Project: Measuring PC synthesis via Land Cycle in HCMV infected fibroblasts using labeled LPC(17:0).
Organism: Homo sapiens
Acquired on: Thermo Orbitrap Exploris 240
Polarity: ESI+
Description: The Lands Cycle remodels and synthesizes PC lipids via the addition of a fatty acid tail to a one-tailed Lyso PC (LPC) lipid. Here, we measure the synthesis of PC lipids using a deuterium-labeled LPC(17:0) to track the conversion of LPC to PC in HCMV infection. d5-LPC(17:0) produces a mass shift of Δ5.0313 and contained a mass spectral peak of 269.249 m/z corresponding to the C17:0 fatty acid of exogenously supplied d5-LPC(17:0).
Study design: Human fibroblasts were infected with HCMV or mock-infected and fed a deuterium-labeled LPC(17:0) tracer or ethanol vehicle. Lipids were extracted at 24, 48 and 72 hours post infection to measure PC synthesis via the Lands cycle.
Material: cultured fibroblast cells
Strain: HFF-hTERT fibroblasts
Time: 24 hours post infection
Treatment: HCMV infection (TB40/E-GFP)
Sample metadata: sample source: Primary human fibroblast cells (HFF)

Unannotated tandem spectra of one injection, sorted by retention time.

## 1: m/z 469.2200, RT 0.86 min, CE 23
{"mz_values": [113.1438, 202.0896, 287.8760, 358.0838, 469.2187], "intensity_values": [20, 38, 24, 21, 100]}

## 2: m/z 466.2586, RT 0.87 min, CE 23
{"mz_values": [82.0994, 171.0066, 174.0658, 184.9256, 210.2479], "intensity_values": [81, 91, 93, 100, 89]}

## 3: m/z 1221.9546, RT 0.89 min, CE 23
{"mz_values": [199.1271, 228.9719, 241.7546, 334.8515, 358.8955, 491.3263, 682.8162, 906.2216, 983.5784], "intensity_values": [87, 100, 81, 85, 87, 84, 96, 92, 82]}

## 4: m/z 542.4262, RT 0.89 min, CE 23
{"mz_values": [104.1133, 139.9865, 154.8170, 335.8069, 343.0071, 502.7227], "intensity_values": [90, 89, 85, 93, 99, 100]}

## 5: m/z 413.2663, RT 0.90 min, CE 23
{"mz_values": [59.9710, 133.0124, 156.8917, 185.0403, 202.0895, 283.0776, 413.2662], "intensity_values": [15, 14, 16, 15, 26, 17, 100]}

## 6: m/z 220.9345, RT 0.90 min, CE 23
{"mz_values": [88.9784, 90.9766, 175.9102], "intensity_values": [23, 100, 22]}

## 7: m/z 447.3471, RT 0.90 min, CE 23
{"mz_values": [86.0293, 94.0897, 96.0627, 105.9564, 174.0736, 188.9228, 202.0894, 228.9610, 292.1139, 429.1415], "intensity_values": [22, 20, 20, 21, 23, 22, 39, 100, 20, 26]}

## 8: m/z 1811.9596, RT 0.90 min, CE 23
{"mz_values": [280.5121, 282.0194, 358.5075, 810.3393, 993.9467, 1379.7605], "intensity_values": [83, 73, 75, 82, 100, 98]}

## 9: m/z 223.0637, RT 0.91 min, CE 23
{"mz_values": [159.1778, 223.0634], "intensity_values": [17, 100]}

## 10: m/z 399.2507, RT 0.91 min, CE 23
{"mz_values": [56.9478, 91.0697, 134.1002, 143.9888, 238.8693, 249.9354], "intensity_values": [94, 86, 82, 100, 91, 91]}

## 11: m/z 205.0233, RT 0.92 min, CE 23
{"mz_values": [59.0316, 88.9782, 107.0277, 202.0895, 205.0233], "intensity_values": [10, 24, 11, 19, 100]}

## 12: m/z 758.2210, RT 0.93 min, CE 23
{"mz_values": [80.9478, 149.0450, 221.0850, 225.0436, 239.0951, 281.0511, 295.1043, 299.0616, 341.0182, 355.0703, 359.0275, 415.0364, 429.0888, 503.1073], "intensity_values": [7, 8, 19, 15, 20, 30, 10, 100, 11, 45, 32, 36, 76, 60]}

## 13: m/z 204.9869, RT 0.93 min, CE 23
{"mz_values": [64.9732, 86.1102, 88.9782, 110.0683, 116.1067, 159.1176, 192.0934, 202.0894, 204.9871], "intensity_values": [10, 8, 19, 9, 10, 8, 10, 18, 100]}

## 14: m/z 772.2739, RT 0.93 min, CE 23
{"mz_values": [80.9481, 101.1175, 108.9484, 126.9566, 546.4874, 719.8215], "intensity_values": [100, 61, 56, 57, 59, 59]}

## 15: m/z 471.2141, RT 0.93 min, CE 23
{"mz_values": [110.0067, 144.0461, 244.9680, 327.1473, 334.7774, 383.8539, 399.7056, 471.2151], "intensity_values": [13, 14, 14, 13, 14, 14, 13, 100]}

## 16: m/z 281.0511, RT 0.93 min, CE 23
{"mz_values": [65.9595, 93.0148, 112.9287, 270.1077, 271.0072, 278.8369, 281.0519], "intensity_values": [62, 59, 59, 58, 59, 66, 100]}

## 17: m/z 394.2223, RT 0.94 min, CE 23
{"mz_values": [88.9781, 109.9175, 156.8034, 171.0180, 229.7422], "intensity_values": [100, 80, 99, 98, 94]}

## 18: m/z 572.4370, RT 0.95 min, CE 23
{"mz_values": [85.1059, 100.9413, 117.0508, 202.0894, 442.4616, 456.7098], "intensity_values": [55, 47, 61, 100, 55, 59]}

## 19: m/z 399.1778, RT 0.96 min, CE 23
{"mz_values": [192.2330, 205.0204, 333.0191, 334.3706, 399.1776], "intensity_values": [2, 2, 2, 2, 100]}

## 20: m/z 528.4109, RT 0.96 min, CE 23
{"mz_values": [82.0784, 133.0863, 202.0894, 217.7731, 224.7625, 228.9697, 245.9739, 301.3500], "intensity_values": [44, 49, 100, 39, 48, 49, 47, 46]}

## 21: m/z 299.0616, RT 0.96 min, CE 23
{"mz_values": [124.8915, 181.1050, 225.1274, 270.1958, 299.0620], "intensity_values": [59, 59, 100, 50, 87]}

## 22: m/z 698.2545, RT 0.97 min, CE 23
{"mz_values": [88.9782, 112.0584, 149.8557, 202.0895, 218.1370, 239.0949, 259.9851, 295.1041, 325.3868, 621.4996, 624.4841], "intensity_values": [56, 51, 46, 89, 54, 69, 57, 100, 54, 63, 53]}

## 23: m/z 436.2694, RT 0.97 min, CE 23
{"mz_values": [55.0389, 55.9404, 88.9781, 244.0197, 306.9281], "intensity_values": [99, 86, 100, 82, 95]}

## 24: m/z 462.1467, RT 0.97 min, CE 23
{"mz_values": [88.9780, 228.7788, 228.9668, 282.9680], "intensity_values": [69, 59, 100, 59]}

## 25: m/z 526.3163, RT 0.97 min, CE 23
{"mz_values": [64.8918, 100.9005, 202.0894, 204.8656, 269.9629, 330.2314], "intensity_values": [58, 58, 100, 50, 61, 59]}

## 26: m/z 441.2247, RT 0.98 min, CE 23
{"mz_values": [69.4084, 75.4486, 111.0624, 144.4824, 228.9656, 441.2248], "intensity_values": [3, 4, 3, 3, 8, 100]}

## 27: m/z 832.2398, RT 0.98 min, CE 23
{"mz_values": [118.0989, 118.1111, 138.8780, 221.0854, 239.0949, 277.2989, 281.0508, 299.0624, 306.2871, 355.0699, 415.0367, 429.0891], "intensity_values": [7, 8, 7, 9, 11, 7, 15, 24, 7, 100, 17, 11]}

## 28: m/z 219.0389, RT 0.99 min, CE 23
{"mz_values": [69.9836, 77.8925, 107.8690, 174.1987, 179.0637, 219.0387], "intensity_values": [17, 16, 15, 21, 18, 100]}

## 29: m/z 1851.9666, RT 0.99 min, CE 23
{"mz_values": [150.0202, 183.1278, 202.0891, 266.8614, 350.9076, 356.0871, 487.3927, 502.0771, 549.1451, 573.8156, 1155.4304, 1290.4578], "intensity_values": [63, 61, 100, 58, 72, 58, 61, 61, 69, 65, 75, 75]}

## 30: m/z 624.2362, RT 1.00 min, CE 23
{"mz_values": [88.9783, 200.0237, 202.0894, 228.9637, 231.8944, 272.2872, 345.9738, 378.8936, 386.4079, 489.2169, 547.8881, 617.7734], "intensity_values": [45, 46, 82, 100, 47, 40, 48, 49, 41, 53, 45, 47]}
